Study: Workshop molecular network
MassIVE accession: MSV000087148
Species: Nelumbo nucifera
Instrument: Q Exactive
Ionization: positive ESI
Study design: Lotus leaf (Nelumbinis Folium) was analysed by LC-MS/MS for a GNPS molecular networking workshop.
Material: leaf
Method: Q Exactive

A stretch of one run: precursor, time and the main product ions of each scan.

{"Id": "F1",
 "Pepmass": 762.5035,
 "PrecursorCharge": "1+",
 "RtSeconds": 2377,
 "ms2": {"89.060": 7, "184.073": 6, "193.997": 6, "295.194": 15, "313.204": 100, "314.207": 18, "331.215": 39, "369.231": 17, "432.227": 26, "433.228": 6}}

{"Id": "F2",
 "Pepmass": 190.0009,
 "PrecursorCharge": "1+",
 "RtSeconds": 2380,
 "ms2": {"105.963": 42, "149.023": 100, "149.953": 13, "150.027": 10, "164.984": 4, "166.985": 7, "167.963": 5}}

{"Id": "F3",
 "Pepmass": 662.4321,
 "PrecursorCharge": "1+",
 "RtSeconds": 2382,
 "ms2": {"212.118": 21, "219.174": 100, "220.178": 15, "233.153": 36, "234.156": 5, "439.202": 5, "444.264": 25, "445.267": 11, "495.265": 14}}

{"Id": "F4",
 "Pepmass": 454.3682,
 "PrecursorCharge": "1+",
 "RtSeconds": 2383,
 "ms2": {"89.060": 4, "219.174": 56, "220.178": 9, "295.194": 21, "313.204": 100, "331.215": 36, "336.221": 5, "369.230": 8}}

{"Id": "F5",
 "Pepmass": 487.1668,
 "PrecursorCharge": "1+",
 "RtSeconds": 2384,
 "ms2": {"57.071": 19, "219.174": 100, "220.177": 7, "247.925": 22, "252.112": 6, "267.125": 7, "270.123": 23, "313.205": 12, "327.253": 7, "448.082": 23}}

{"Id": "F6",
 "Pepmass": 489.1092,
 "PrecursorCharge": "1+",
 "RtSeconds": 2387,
 "ms2": {"57.071": 19, "212.118": 66, "219.174": 100, "220.178": 15, "247.926": 36, "249.923": 10, "270.123": 17, "313.205": 10, "448.082": 26, "450.080": 11}}

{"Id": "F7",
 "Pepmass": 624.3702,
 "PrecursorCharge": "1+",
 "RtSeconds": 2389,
 "ms2": {"105.070": 4, "212.118": 43, "213.122": 6, "219.174": 100, "220.178": 16, "288.149": 6, "313.145": 23, "314.147": 7, "406.202": 14}}

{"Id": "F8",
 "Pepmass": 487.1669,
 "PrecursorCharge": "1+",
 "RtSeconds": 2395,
 "ms2": {"57.071": 19, "219.174": 100, "220.178": 7, "247.926": 27, "252.113": 8, "268.106": 7, "270.124": 22, "313.204": 9, "327.252": 6, "448.082": 24}}

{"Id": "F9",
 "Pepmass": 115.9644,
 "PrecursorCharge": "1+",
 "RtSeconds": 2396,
 "ms2": {"62.024": 11, "71.030": 100, "72.028": 19, "72.045": 17, "80.035": 11, "82.995": 10, "91.002": 22, "92.000": 26, "92.999": 24, "114.092": 14}}

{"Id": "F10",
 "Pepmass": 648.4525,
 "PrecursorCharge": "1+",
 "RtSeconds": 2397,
 "ms2": {"212.118": 20, "219.174": 100, "220.177": 17, "430.285": 7}}

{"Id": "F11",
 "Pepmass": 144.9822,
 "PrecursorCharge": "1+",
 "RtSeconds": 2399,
 "ms2": {"56.966": 13, "62.930": 8, "70.013": 32, "79.018": 100, "81.015": 6, "88.024": 36, "103.956": 7, "121.966": 48, "122.019": 8, "123.964": 7}}

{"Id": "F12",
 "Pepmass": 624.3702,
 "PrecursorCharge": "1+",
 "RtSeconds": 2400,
 "ms2": {"212.118": 39, "213.121": 4, "219.174": 100, "220.178": 16, "288.149": 6, "313.144": 22, "314.146": 4, "406.202": 14}}

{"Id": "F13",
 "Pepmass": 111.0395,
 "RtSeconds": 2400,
 "ms2": {"71.061": 15, "77.999": 11, "78.999": 5, "87.005": 54, "88.005": 100, "89.002": 43, "96.009": 5, "97.010": 39, "98.008": 19, "100.011": 6}}

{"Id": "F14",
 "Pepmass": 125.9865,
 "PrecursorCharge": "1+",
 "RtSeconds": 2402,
 "ms2": {"56.966": 4, "60.958": 24, "69.070": 4, "72.010": 23, "81.015": 73, "83.013": 13, "84.010": 4, "84.960": 100, "90.020": 27, "102.971": 7}}

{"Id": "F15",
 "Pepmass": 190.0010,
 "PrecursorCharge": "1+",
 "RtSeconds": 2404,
 "ms2": {"105.963": 42, "128.019": 4, "149.023": 100, "149.953": 14, "150.027": 11, "167.963": 6}}

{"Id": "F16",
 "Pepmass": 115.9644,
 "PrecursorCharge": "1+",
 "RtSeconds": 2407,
 "ms2": {"62.024": 13, "71.030": 100, "72.028": 20, "72.045": 17, "80.035": 12, "82.995": 11, "91.002": 25, "92.000": 28, "92.999": 24, "114.092": 13}}

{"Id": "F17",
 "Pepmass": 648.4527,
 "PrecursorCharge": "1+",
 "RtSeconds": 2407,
 "ms2": {"212.118": 18, "219.174": 100, "220.177": 16, "430.285": 7}}

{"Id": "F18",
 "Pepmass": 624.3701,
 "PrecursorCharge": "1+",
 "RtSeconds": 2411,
 "ms2": {"212.118": 38, "213.121": 5, "219.174": 100, "220.178": 13, "288.150": 6, "313.145": 27, "314.147": 6, "406.203": 11}}

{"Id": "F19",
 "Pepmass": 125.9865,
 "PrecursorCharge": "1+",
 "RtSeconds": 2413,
 "ms2": {"60.958": 25, "72.010": 25, "74.008": 4, "81.015": 76, "81.070": 4, "83.013": 15, "84.010": 5, "84.960": 100, "90.020": 26, "102.971": 5}}

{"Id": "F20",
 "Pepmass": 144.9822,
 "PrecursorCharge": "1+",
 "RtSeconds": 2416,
 "ms2": {"56.966": 14, "62.930": 7, "70.013": 34, "79.018": 100, "81.015": 6, "88.024": 38, "103.956": 6, "121.966": 47, "122.019": 8, "123.964": 8}}

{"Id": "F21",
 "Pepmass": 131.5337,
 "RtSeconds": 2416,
 "ms2": {"78.999": 7, "87.004": 11, "88.005": 100, "89.002": 48, "97.010": 40, "98.008": 17, "113.964": 5, "115.964": 27, "116.972": 5, "117.960": 11}}

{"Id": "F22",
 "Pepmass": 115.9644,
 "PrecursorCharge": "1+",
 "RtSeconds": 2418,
 "ms2": {"62.024": 11, "71.030": 100, "72.028": 19, "72.045": 14, "80.035": 11, "82.995": 10, "91.002": 26, "92.000": 28, "92.999": 24, "114.091": 11}}

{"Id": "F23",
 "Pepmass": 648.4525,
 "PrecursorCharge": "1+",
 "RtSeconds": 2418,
 "ms2": {"212.118": 19, "219.174": 100, "220.177": 16, "430.285": 7}}

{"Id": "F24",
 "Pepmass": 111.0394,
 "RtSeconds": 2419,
 "ms2": {"71.061": 16, "77.999": 8, "78.999": 7, "87.004": 49, "88.005": 100, "89.002": 40, "96.009": 6, "97.010": 42, "98.008": 17, "100.011": 5}}

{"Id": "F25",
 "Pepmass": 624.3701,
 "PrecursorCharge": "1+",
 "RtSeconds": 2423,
 "ms2": {"105.070": 4, "212.118": 46, "213.121": 6, "219.174": 100, "220.178": 15, "288.148": 5, "313.145": 23, "314.147": 5, "406.202": 14}}

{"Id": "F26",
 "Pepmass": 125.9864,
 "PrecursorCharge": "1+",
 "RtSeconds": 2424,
 "ms2": {"60.958": 24, "72.010": 25, "81.015": 73, "83.013": 12, "84.960": 100, "90.020": 25, "92.018": 5, "102.971": 7}}

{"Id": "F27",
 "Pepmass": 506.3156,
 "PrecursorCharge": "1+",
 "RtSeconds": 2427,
 "ms2": {"67.055": 6, "95.086": 5, "195.092": 5, "212.118": 16, "219.174": 100, "220.178": 11, "288.149": 45, "289.151": 11, "345.180": 4}}

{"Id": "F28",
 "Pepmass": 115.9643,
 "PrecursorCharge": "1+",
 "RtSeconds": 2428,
 "ms2": {"62.024": 13, "71.030": 100, "72.028": 19, "72.045": 14, "80.035": 11, "81.996": 10, "91.002": 26, "92.000": 26, "92.999": 23, "114.091": 10}}

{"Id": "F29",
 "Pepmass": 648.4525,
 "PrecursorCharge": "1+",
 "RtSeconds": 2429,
 "ms2": {"212.118": 18, "219.174": 100, "220.177": 16, "430.285": 7}}

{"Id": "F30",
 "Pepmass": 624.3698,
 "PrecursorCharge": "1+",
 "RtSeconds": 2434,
 "ms2": {"212.118": 39, "213.121": 5, "219.174": 100, "220.177": 15, "288.149": 5, "313.144": 27, "314.146": 5, "406.203": 12}}

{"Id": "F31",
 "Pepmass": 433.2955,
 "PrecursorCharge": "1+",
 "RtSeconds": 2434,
 "ms2": {"212.118": 56, "213.121": 58, "214.125": 8, "219.174": 80, "220.177": 100, "221.180": 17, "431.288": 7}}

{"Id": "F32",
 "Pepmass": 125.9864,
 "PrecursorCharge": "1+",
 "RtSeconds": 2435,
 "ms2": {"60.958": 21, "72.010": 20, "81.015": 66, "83.013": 8, "84.960": 100, "90.020": 24, "102.971": 8}}

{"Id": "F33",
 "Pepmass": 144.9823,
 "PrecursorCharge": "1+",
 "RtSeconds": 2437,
 "ms2": {"56.965": 14, "62.930": 8, "70.013": 33, "79.018": 100, "81.015": 6, "88.024": 36, "103.956": 8, "121.966": 50, "122.019": 9, "123.964": 8}}

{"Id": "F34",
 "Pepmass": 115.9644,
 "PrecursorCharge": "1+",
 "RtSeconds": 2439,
 "ms2": {"62.024": 13, "71.030": 100, "72.028": 20, "72.045": 15, "80.035": 11, "82.995": 11, "91.002": 23, "92.000": 28, "92.999": 23, "114.091": 12}}

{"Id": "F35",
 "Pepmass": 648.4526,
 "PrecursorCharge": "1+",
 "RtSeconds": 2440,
 "ms2": {"212.118": 18, "219.174": 100, "220.177": 15, "430.285": 7}}

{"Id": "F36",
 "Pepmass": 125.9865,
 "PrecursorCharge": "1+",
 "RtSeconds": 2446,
 "ms2": {"60.958": 28, "72.010": 28, "81.015": 84, "83.013": 13, "84.010": 6, "84.960": 100, "90.020": 29, "92.019": 5, "102.971": 6, "109.102": 4}}

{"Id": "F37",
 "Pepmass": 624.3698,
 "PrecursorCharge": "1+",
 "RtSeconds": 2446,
 "ms2": {"212.118": 36, "213.121": 5, "219.174": 100, "220.178": 14, "288.149": 6, "313.144": 24, "314.148": 8, "406.202": 12}}

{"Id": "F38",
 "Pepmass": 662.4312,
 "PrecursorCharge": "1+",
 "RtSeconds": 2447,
 "ms2": {"212.118": 23, "219.174": 100, "220.178": 11, "233.153": 31, "234.157": 5, "444.263": 25, "445.266": 5, "495.267": 6}}

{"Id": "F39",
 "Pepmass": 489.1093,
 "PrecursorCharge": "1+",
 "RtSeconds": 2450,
 "ms2": {"57.071": 14, "212.118": 58, "219.174": 100, "220.177": 15, "247.926": 39, "249.923": 12, "270.123": 14, "448.082": 30, "449.087": 7, "450.080": 11}}

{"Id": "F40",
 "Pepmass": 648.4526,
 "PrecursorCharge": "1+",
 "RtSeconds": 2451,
 "ms2": {"212.118": 18, "219.174": 100, "220.177": 16, "430.285": 7}}

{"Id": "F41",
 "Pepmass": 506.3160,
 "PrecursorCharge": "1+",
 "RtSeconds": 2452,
 "ms2": {"57.070": 5, "81.070": 5, "95.086": 4, "195.091": 8, "212.118": 19, "219.174": 100, "220.177": 16, "288.149": 47, "289.153": 11, "345.180": 5}}

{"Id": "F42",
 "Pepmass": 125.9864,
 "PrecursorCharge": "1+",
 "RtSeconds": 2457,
 "ms2": {"60.958": 22, "72.010": 22, "81.015": 75, "83.013": 12, "84.010": 4, "84.960": 100, "90.020": 28, "92.019": 5, "102.971": 7}}

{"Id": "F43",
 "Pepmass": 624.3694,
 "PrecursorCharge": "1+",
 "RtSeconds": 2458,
 "ms2": {"212.118": 44, "213.121": 6, "219.174": 100, "220.177": 13, "288.149": 5, "313.144": 24, "314.148": 5, "406.202": 12}}

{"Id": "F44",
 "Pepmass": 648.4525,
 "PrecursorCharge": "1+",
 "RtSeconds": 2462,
 "ms2": {"212.118": 18, "219.174": 100, "220.177": 15, "430.284": 7}}

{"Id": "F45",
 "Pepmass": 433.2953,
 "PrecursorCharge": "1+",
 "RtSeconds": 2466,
 "ms2": {"212.118": 59, "213.121": 59, "214.125": 8, "219.174": 80, "220.177": 100, "221.180": 18, "431.288": 7}}

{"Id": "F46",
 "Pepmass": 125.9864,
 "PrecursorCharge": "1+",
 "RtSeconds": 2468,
 "ms2": {"60.958": 29, "67.935": 5, "72.010": 27, "81.015": 90, "81.070": 5, "83.013": 12, "84.010": 4, "84.960": 100, "90.020": 32, "102.970": 7}}

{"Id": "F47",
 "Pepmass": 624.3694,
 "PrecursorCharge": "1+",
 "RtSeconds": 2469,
 "ms2": {"212.118": 41, "213.121": 4, "219.174": 100, "219.196": 4, "220.177": 14, "288.149": 6, "313.145": 25, "314.148": 5, "406.202": 10, "407.204": 5}}

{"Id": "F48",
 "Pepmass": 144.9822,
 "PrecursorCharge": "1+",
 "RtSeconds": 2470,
 "ms2": {"56.966": 14, "62.930": 8, "70.013": 34, "79.018": 100, "81.015": 6, "88.024": 38, "103.956": 8, "121.966": 49, "122.019": 9, "123.964": 8}}

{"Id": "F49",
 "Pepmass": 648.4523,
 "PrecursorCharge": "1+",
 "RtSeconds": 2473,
 "ms2": {"212.118": 18, "219.174": 100, "220.177": 16, "430.285": 7}}

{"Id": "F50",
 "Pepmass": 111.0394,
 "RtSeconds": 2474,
 "ms2": {"71.061": 17, "77.999": 9, "78.999": 7, "87.004": 46, "88.005": 100, "89.002": 49, "96.010": 9, "97.010": 47, "98.008": 18, "100.011": 6}}

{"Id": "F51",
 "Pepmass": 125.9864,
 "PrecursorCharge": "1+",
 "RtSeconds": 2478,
 "ms2": {"60.958": 24, "64.955": 4, "72.010": 25, "81.015": 71, "83.013": 13, "84.960": 100, "90.020": 23, "102.971": 7}}

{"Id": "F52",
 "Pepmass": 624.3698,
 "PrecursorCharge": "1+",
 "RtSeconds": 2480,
 "ms2": {"212.118": 38, "213.121": 6, "219.174": 100, "220.177": 12, "288.150": 5, "313.144": 22, "314.147": 6, "406.202": 14}}

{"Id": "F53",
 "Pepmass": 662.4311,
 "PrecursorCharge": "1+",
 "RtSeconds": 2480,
 "ms2": {"212.118": 21, "219.174": 100, "220.178": 16, "233.153": 35, "234.157": 6, "250.179": 4, "444.264": 29, "445.269": 10, "495.265": 8}}

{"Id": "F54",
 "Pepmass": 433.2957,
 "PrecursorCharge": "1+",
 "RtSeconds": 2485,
 "ms2": {"212.118": 58, "213.121": 59, "214.125": 8, "219.174": 79, "220.177": 100, "221.180": 18, "431.287": 7}}

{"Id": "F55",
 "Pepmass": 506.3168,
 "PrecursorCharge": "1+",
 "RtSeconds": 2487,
 "ms2": {"95.086": 5, "195.091": 5, "212.118": 24, "219.174": 100, "220.178": 14, "288.149": 48, "289.152": 10, "345.182": 6}}

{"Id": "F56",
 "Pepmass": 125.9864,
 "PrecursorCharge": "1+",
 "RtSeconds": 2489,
 "ms2": {"60.958": 24, "72.010": 21, "81.015": 72, "81.070": 4, "83.013": 12, "84.960": 100, "90.020": 28, "92.019": 4, "102.971": 7}}

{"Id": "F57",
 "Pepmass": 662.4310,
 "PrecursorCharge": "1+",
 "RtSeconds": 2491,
 "ms2": {"212.118": 18, "219.174": 100, "220.177": 14, "233.153": 39, "234.157": 7, "250.180": 5, "439.200": 5, "444.263": 34, "445.269": 10, "495.264": 8}}

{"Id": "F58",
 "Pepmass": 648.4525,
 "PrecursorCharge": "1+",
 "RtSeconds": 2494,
 "ms2": {"212.118": 19, "219.174": 100, "220.177": 15, "430.285": 7}}

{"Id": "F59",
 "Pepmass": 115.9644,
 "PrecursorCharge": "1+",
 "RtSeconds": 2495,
 "ms2": {"62.024": 12, "71.030": 100, "72.028": 19, "72.045": 15, "80.035": 11, "81.996": 11, "91.002": 25, "92.000": 29, "92.999": 25, "114.091": 14}}

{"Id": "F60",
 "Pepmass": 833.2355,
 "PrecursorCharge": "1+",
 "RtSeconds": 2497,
 "ms2": {"219.174": 81, "220.178": 6, "247.902": 5, "247.926": 59, "249.924": 10, "270.942": 5, "448.082": 100, "448.143": 5, "449.086": 22, "450.078": 23}}

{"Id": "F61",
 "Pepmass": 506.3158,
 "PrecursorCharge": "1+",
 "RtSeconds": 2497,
 "ms2": {"57.071": 5, "67.055": 4, "95.086": 4, "195.091": 7, "212.118": 21, "219.174": 100, "220.177": 15, "288.149": 44, "289.151": 11, "345.183": 4}}

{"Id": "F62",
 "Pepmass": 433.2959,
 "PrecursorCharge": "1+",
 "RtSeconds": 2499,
 "ms2": {"212.118": 56, "213.121": 56, "214.125": 8, "219.174": 77, "220.177": 100, "221.180": 17, "431.288": 6}}

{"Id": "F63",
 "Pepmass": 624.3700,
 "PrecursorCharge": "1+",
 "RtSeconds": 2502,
 "ms2": {"212.118": 46, "213.121": 5, "219.174": 100, "220.178": 15, "288.149": 6, "313.144": 25, "314.147": 6, "406.203": 14}}

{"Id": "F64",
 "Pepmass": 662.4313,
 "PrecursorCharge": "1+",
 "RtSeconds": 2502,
 "ms2": {"212.118": 17, "219.174": 100, "220.178": 14, "233.153": 32, "234.157": 4, "250.180": 4, "444.265": 29, "445.268": 10, "495.264": 10}}

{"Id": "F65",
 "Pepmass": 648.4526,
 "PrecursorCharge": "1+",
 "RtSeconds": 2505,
 "ms2": {"212.118": 19, "219.174": 100, "220.177": 16, "430.285": 7}}

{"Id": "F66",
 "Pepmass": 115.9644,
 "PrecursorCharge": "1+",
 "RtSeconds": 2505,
 "ms2": {"62.024": 12, "71.030": 100, "72.028": 19, "72.045": 15, "80.035": 11, "82.995": 11, "91.002": 26, "92.000": 29, "92.999": 24, "114.092": 12}}

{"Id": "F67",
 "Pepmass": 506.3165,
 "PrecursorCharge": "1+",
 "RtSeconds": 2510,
 "ms2": {"81.070": 5, "95.086": 4, "212.118": 18, "219.174": 100, "220.177": 17, "288.149": 51, "289.153": 11}}

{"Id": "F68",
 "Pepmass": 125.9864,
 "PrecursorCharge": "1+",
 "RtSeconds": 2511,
 "ms2": {"60.958": 21, "72.010": 18, "81.015": 68, "83.013": 10, "84.960": 100, "90.020": 22, "102.971": 7}}

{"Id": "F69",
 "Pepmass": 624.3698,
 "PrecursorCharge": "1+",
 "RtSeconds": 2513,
 "ms2": {"212.118": 44, "213.121": 7, "219.174": 100, "220.178": 16, "288.150": 5, "313.144": 25, "314.148": 5, "406.203": 14, "407.206": 4}}

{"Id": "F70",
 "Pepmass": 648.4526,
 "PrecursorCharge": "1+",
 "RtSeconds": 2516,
 "ms2": {"212.118": 19, "219.174": 100, "220.177": 15, "430.285": 8}}

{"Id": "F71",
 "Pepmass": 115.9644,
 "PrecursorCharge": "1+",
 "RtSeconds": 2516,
 "ms2": {"62.024": 13, "71.030": 100, "72.028": 19, "72.045": 15, "80.035": 11, "82.995": 10, "91.002": 22, "92.000": 28, "92.999": 23, "114.092": 13}}

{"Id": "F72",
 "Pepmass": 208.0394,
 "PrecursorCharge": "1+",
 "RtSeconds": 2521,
 "ms2": {"84.960": 100, "102.971": 7, "115.964": 28, "117.960": 14, "125.986": 31, "133.975": 4, "143.997": 13}}

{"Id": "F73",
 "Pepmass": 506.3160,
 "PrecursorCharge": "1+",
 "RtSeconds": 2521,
 "ms2": {"71.086": 4, "95.086": 6, "195.091": 7, "212.118": 18, "219.174": 100, "220.177": 15, "288.149": 44, "289.152": 8, "345.182": 4}}

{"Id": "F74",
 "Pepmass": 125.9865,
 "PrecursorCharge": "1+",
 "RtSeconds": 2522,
 "ms2": {"60.958": 22, "72.010": 24, "81.015": 74, "81.070": 4, "83.013": 11, "84.010": 5, "84.960": 100, "90.020": 26, "102.971": 7}}

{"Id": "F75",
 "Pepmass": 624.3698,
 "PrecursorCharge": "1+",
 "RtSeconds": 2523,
 "ms2": {"212.118": 36, "213.121": 5, "219.174": 100, "220.178": 16, "288.149": 5, "313.144": 25, "314.147": 5, "406.204": 12}}

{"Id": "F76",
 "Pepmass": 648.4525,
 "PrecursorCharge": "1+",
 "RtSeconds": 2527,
 "ms2": {"212.118": 19, "219.174": 100, "220.177": 16, "430.285": 7}}

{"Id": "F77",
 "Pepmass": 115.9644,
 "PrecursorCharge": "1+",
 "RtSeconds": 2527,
 "ms2": {"62.024": 13, "71.030": 100, "72.028": 21, "72.045": 15, "80.035": 12, "82.995": 11, "91.002": 24, "92.000": 28, "92.999": 22, "114.092": 13}}

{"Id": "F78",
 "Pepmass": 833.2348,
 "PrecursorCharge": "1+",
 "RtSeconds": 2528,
 "ms2": {"219.174": 83, "220.178": 9, "247.926": 68, "248.929": 5, "249.923": 10, "448.082": 100, "449.086": 22, "450.080": 17}}

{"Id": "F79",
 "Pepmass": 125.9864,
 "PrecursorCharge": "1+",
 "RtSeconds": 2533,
 "ms2": {"60.958": 24, "72.010": 25, "81.015": 82, "83.013": 13, "84.010": 4, "84.960": 100, "90.020": 29, "102.971": 6}}

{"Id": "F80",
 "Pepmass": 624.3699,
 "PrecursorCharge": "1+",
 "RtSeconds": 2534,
 "ms2": {"212.118": 45, "213.121": 5, "219.174": 100, "220.178": 17, "288.149": 6, "313.144": 25, "314.147": 4, "406.202": 11}}

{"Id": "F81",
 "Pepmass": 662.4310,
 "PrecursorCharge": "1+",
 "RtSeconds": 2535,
 "ms2": {"212.118": 16, "219.174": 100, "220.177": 13, "233.153": 34, "234.157": 5, "351.205": 4, "444.264": 20, "445.266": 7, "495.267": 9}}

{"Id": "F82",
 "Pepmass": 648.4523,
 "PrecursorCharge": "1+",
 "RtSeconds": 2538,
 "ms2": {"212.118": 18, "219.174": 100, "220.177": 15, "430.285": 7}}

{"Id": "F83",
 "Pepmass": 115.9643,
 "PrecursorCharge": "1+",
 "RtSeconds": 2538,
 "ms2": {"62.024": 13, "71.030": 100, "72.028": 20, "72.045": 15, "80.035": 12, "82.995": 10, "91.002": 25, "92.000": 28, "92.999": 23, "114.091": 13}}

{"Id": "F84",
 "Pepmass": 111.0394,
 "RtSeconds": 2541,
 "ms2": {"69.070": 6, "71.061": 15, "77.999": 9, "79.000": 6, "87.004": 54, "88.005": 100, "89.002": 37, "96.010": 5, "97.010": 39, "98.008": 16}}

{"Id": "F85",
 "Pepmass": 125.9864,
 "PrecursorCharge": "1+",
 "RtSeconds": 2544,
 "ms2": {"60.958": 24, "72.010": 24, "81.015": 81, "81.070": 5, "83.013": 11, "84.010": 4, "84.960": 100, "90.020": 29, "102.971": 8}}

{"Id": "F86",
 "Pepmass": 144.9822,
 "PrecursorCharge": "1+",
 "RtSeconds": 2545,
 "ms2": {"56.966": 13, "62.930": 8, "70.013": 31, "79.018": 100, "81.015": 6, "88.024": 37, "103.956": 8, "121.966": 51, "122.019": 9, "123.964": 8}}

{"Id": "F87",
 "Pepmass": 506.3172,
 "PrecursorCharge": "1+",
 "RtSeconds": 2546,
 "ms2": {"81.070": 5, "95.086": 4, "195.092": 5, "212.118": 21, "213.121": 4, "219.174": 100, "220.178": 16, "288.149": 46, "289.151": 9, "345.181": 6}}

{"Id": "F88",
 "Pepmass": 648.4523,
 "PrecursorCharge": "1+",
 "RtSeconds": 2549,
 "ms2": {"212.118": 18, "219.174": 100, "220.177": 15, "430.285": 8}}

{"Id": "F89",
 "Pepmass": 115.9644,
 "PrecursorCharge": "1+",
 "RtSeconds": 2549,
 "ms2": {"62.024": 13, "71.030": 100, "72.028": 19, "72.045": 15, "80.035": 12, "82.995": 10, "91.002": 24, "92.000": 24, "92.999": 21, "114.091": 12}}

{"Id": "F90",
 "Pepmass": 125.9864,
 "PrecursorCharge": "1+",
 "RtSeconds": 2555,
 "ms2": {"60.958": 23, "72.010": 21, "81.015": 67, "83.013": 10, "84.010": 4, "84.960": 100, "90.020": 21, "102.971": 7}}

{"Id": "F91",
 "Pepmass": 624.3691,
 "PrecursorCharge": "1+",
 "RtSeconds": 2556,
 "ms2": {"212.118": 36, "213.121": 4, "219.174": 100, "220.177": 12, "288.150": 6, "313.144": 27, "314.147": 7, "406.202": 11, "407.204": 5}}

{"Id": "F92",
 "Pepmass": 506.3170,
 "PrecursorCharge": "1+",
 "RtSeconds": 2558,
 "ms2": {"81.070": 7, "95.086": 4, "109.101": 4, "195.092": 7, "212.118": 15, "219.174": 100, "220.177": 13, "288.149": 46, "289.153": 11, "345.182": 5}}

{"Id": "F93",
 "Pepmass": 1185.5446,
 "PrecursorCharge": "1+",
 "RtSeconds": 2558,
 "ms2": {"533.253": 11, "593.275": 100, "594.278": 32}}

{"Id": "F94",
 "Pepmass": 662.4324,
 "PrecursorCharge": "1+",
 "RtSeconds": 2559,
 "ms2": {"212.118": 15, "219.174": 100, "220.177": 13, "233.153": 34, "234.157": 7, "250.179": 5, "444.264": 24, "445.267": 7, "495.263": 6}}

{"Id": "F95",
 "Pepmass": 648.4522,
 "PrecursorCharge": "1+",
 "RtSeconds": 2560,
 "ms2": {"212.118": 19, "219.174": 100, "220.177": 15, "430.284": 7}}

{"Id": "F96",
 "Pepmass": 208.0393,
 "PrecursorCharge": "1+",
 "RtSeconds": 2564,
 "ms2": {"84.960": 100, "102.970": 8, "115.964": 28, "117.960": 15, "125.986": 31, "143.997": 12}}

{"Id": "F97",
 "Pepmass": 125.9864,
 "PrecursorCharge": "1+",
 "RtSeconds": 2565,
 "ms2": {"56.966": 4, "60.958": 21, "72.010": 23, "81.015": 71, "83.013": 9, "84.960": 100, "90.020": 20, "102.971": 7}}

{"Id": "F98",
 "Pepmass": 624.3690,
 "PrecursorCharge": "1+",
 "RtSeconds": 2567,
 "ms2": {"212.118": 39, "219.174": 100, "220.177": 16, "288.149": 6, "313.144": 23, "314.147": 4, "406.202": 13}}

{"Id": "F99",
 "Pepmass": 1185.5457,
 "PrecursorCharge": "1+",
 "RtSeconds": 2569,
 "ms2": {"533.254": 10, "593.275": 100, "594.278": 33}}

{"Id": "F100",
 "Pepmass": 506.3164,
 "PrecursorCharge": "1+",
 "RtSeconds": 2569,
 "ms2": {"95.086": 4, "195.091": 7, "212.118": 18, "219.174": 100, "220.178": 17, "288.149": 46, "289.153": 9}}

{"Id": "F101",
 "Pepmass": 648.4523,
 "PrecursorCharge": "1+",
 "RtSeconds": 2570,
 "ms2": {"212.118": 19, "219.174": 100, "220.177": 16, "430.285": 7}}

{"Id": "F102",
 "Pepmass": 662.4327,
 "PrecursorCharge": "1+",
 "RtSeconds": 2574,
 "ms2": {"212.118": 19, "219.174": 100, "220.178": 12, "233.153": 37, "234.157": 7, "250.179": 5, "444.263": 25, "445.269": 8, "495.265": 9}}

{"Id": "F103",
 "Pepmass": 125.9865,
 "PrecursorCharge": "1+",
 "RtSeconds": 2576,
 "ms2": {"60.958": 23, "72.010": 26, "81.015": 72, "83.013": 14, "84.010": 5, "84.960": 100, "90.020": 27, "92.019": 4, "102.971": 7, "124.040": 5}}

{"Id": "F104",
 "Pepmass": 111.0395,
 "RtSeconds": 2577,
 "ms2": {"71.061": 22, "77.999": 7, "78.999": 5, "87.004": 63, "88.005": 100, "89.002": 43, "96.010": 6, "97.010": 43, "98.008": 13, "100.011": 8}}

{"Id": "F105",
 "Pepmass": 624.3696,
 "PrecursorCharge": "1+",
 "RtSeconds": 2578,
 "ms2": {"212.118": 35, "213.121": 6, "219.174": 100, "220.177": 14, "288.148": 5, "313.145": 24, "314.146": 7, "406.203": 12}}

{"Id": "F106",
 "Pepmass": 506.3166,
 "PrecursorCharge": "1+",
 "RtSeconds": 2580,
 "ms2": {"195.092": 5, "212.118": 15, "219.174": 100, "220.177": 20, "288.149": 51, "289.152": 11, "345.183": 5}}

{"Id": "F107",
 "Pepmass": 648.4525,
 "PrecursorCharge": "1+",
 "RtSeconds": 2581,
 "ms2": {"212.118": 18, "219.174": 100, "220.177": 15, "430.285": 7}}

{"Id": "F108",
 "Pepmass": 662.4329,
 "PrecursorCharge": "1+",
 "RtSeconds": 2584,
 "ms2": {"212.118": 18, "219.174": 100, "220.177": 13, "233.153": 29, "234.157": 5, "439.202": 5, "444.264": 25, "445.268": 8, "495.265": 9}}

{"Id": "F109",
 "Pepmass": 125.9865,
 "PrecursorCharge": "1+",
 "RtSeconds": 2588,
 "ms2": {"60.958": 27, "72.010": 23, "81.015": 84, "81.070": 5, "83.013": 12, "84.010": 5, "84.960": 100, "90.020": 30, "102.970": 7, "109.101": 5}}

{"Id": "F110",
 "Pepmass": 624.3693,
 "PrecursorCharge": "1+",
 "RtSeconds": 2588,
 "ms2": {"212.118": 38, "213.121": 6, "219.174": 100, "220.178": 14, "288.148": 5, "313.144": 23, "406.203": 10}}

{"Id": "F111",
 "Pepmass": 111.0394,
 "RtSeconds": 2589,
 "ms2": {"71.061": 12, "77.999": 10, "87.004": 56, "88.005": 100, "89.002": 40, "96.010": 6, "97.010": 32, "98.008": 18}}

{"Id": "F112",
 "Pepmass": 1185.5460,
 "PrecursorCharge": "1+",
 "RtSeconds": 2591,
 "ms2": {"533.254": 11, "593.275": 100, "594.279": 31}}

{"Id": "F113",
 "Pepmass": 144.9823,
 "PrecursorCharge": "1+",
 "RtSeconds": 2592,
 "ms2": {"56.966": 14, "62.930": 10, "70.013": 33, "79.018": 100, "81.015": 6, "88.024": 38, "103.956": 9, "121.966": 57, "122.019": 8, "123.964": 9}}

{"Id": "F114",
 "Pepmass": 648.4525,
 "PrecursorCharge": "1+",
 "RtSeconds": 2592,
 "ms2": {"212.118": 18, "219.174": 100, "220.177": 15, "430.285": 7}}

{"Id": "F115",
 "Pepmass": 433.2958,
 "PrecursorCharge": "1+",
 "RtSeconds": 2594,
 "ms2": {"212.118": 57, "213.121": 59, "214.125": 8, "219.174": 80, "220.177": 100, "221.180": 18, "431.288": 7}}

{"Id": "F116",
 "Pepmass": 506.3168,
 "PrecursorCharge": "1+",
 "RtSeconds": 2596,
 "ms2": {"195.092": 6, "212.118": 15, "219.174": 100, "220.177": 17, "288.149": 44, "289.153": 12, "345.181": 5}}

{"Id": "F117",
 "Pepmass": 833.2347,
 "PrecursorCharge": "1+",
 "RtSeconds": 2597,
 "ms2": {"219.174": 82, "220.177": 9, "247.926": 77, "248.929": 5, "249.925": 8, "270.941": 5, "448.082": 100, "449.085": 30, "450.081": 22, "489.108": 5}}

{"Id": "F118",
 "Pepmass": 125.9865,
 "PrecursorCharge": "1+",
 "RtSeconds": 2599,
 "ms2": {"60.958": 22, "72.010": 24, "81.015": 70, "81.070": 4, "83.013": 12, "84.010": 4, "84.960": 100, "90.020": 25, "102.970": 7}}
